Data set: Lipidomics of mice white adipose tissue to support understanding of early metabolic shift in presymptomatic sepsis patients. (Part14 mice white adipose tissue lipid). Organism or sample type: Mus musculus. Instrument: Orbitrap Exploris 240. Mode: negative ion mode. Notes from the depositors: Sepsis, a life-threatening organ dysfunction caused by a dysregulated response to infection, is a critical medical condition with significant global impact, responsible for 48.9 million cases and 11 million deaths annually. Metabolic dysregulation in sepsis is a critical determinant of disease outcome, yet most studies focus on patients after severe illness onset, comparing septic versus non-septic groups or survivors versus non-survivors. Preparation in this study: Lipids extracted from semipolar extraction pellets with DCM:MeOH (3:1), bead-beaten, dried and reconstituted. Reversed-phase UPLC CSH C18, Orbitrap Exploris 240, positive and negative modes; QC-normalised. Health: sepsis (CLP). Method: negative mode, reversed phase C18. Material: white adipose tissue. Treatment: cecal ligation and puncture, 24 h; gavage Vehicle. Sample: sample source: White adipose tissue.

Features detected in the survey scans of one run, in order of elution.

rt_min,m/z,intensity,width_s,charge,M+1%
13.40,1214.152,1.8e5,12,1,75
13.40,231.918,1.4e5,17,-,-
13.41,1180.205,4.2e5,10,1,66
13.41,1170.085,3.5e5,5,1,108
13.41,825.603,2.8e5,3,1,72
13.41,941.657,2.3e5,4,-,-
13.41,612.557,1.8e5,4,-,-
13.41,1240.168,1.8e5,8,1,69
13.41,1152.024,1.6e5,3,-,-
13.41,1018.196,1.5e5,6,-,-
13.41,1252.103,1.4e5,6,-,-
13.42,1229.205,1.0e6,6,1,105
13.42,1063.137,9.7e5,5,1,68
13.42,846.622,9.6e5,5,1,38
13.42,1062.139,8.3e5,5,-,-
13.42,1088.157,7.6e5,4,1,95
13.42,935.111,7.2e5,5,1,91
13.42,1061.138,7.1e5,5,-,-
13.42,1162.054,4.3e5,5,1,67
13.42,792.611,3.8e5,5,1,42
13.42,1160.053,3.6e5,5,1,93
13.42,677.544,2.5e5,5,-,-
13.42,953.126,2.3e5,5,1,91
13.42,263.889,1.8e5,18,-,-
13.42,607.328,1.7e5,18,-,-
13.42,796.585,1.5e5,6,-,-
13.42,733.543,1.5e5,7,-,-
13.43,846.562,5.8e5,4,1,40
13.43,911.647,5.3e5,5,1,67
13.43,221.025,3.1e5,20,-,-
13.43,870.562,2.4e5,3,1,62
13.43,1097.160,1.7e5,3,-,-
13.43,976.519,1.4e5,3,-,-
13.43,914.608,1.3e5,7,-,-
13.45,1019.221,8.3e5,3,1,76
13.45,847.656,3.7e5,3,1,69
13.45,743.139,2.5e5,5,-,-
13.45,806.370,2.0e5,8,-,-
13.45,914.550,1.5e5,4,-,-
13.45,836.534,1.3e5,3,-,-
